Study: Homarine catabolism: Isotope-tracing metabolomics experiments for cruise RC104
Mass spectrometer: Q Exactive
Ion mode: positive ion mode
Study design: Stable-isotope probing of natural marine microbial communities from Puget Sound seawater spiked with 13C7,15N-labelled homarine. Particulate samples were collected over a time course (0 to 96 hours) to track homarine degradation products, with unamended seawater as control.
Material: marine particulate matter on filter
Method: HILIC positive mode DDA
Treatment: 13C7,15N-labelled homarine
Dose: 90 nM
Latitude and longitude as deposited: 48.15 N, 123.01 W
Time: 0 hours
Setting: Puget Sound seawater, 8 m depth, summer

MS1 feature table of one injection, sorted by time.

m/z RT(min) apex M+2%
252.1088 3.72 6.6e4 -
150.1124 3.77 8.2e5 -
170.1174 3.79 1.1e5 -
121.0397 3.86 8.1e5 -
139.0501 3.86 6.6e5 -
93.0451 3.86 7.7e4 -
128.0706 3.89 6.1e4 -
116.0708 3.91 7.6e4 -
145.0970 3.94 8.7e4 -
372.2489 4.01 1.6e5 -
124.0394 4.18 7.1e5 -
163.1327 4.30 1.4e5 -
88.0762 4.52 2.6e5 -
209.1030 4.60 6.9e4 -
154.0531 4.62 7.9e4 -
115.0868 4.70 8.4e4 -
268.1038 4.89 4.8e5 -
141.1133 5.02 8.8e4 -
136.0617 5.16 3.6e6 -
137.0587 5.23 7.1e4 -
107.9671 5.29 1.2e5 -
182.0811 5.31 1.0e5 -
259.1650 5.45 2.4e5 -
114.0664 5.55 2.0e5 -
154.0531 5.87 4.5e5 4
199.1110 5.87 9.4e4 6
163.1327 5.97 1.8e5 -
259.1472 5.97 1.1e5 -
196.1080 6.09 1.8e5 -
145.0783 6.11 2.3e5 -
138.0548 6.13 2.4e7 -
146.0753 6.13 1.6e6 -
145.0720 6.13 4.4e5 -
174.0218 6.13 1.3e5 -
144.0686 6.13 9.3e4 -
94.0655 6.16 2.1e5 -
139.0519 6.16 8.2e4 -
144.0750 6.18 5.9e4 -
146.1174 6.23 1.1e5 -
90.0918 6.32 4.3e5 -
61.0404 6.37 1.8e5 -
158.1175 6.39 6.6e4 -
166.0862 6.51 3.1e5 -
120.0809 6.54 2.0e5 -
174.1364 6.59 8.5e4 -
118.1228 6.74 1.2e5 -
155.0814 6.88 4.1e5 -
130.1591 6.88 1.7e5 -
124.0412 6.88 5.9e4 -
137.0457 7.02 1.2e6 -
159.0277 7.02 6.0e4 -
182.1037 7.05 1.2e5 -
99.0557 7.07 8.4e4 -
157.0832 7.07 8.0e4 -
139.0726 7.12 1.2e5 -
144.1018 7.21 1.5e6 -
113.1075 7.21 5.2e5 -
120.1020 7.21 5.2e4 -
128.9535 7.24 1.6e5 -
212.1392 7.24 1.5e5 -
138.0548 7.28 3.6e5 -
132.1019 7.30 1.3e6 -
162.1123 7.30 1.2e5 -
128.0760 7.33 2.4e5 -
128.0697 7.33 1.6e5 -
127.0727 7.35 7.5e6 -
184.0637 7.35 2.0e5 4
340.1546 7.35 5.6e4 -
285.1441 7.38 2.2e6 1
76.0763 7.38 2.0e6 -
157.0971 7.49 7.6e5 -
112.0508 7.49 3.0e5 -
146.9802 7.49 1.1e5 -
160.0967 7.54 1.6e5 -
162.1124 7.54 1.2e5 -
227.1752 7.57 5.7e4 -
152.0705 7.61 3.4e5 -
106.0865 7.64 2.6e5 -
130.0863 7.64 5.1e4 -
194.0845 7.73 1.5e5 -
87.0922 7.73 8.7e4 -
189.1233 7.75 5.9e4 -
186.9439 7.78 5.6e4 -
174.1124 7.80 1.3e5 -
118.1090 7.80 5.7e4 -
118.4186 7.82 1.2e5 -
179.0047 7.82 1.1e5 -
64.0165 7.84 8.5e4 -
117.9666 7.84 6.0e4 -
204.1229 7.86 2.7e5 -
118.0715 7.86 5.0e4 -
119.0834 7.88 3.8e5 -
118.0863 7.90 1.1e8 -
176.1392 7.90 3.8e5 -
62.0608 7.90 2.6e5 -
117.7551 7.90 1.6e5 -
141.0657 7.93 9.6e5 -
94.5458 7.93 7.9e4 -
124.0411 7.95 2.4e5 -
242.1497 7.95 1.8e5 -
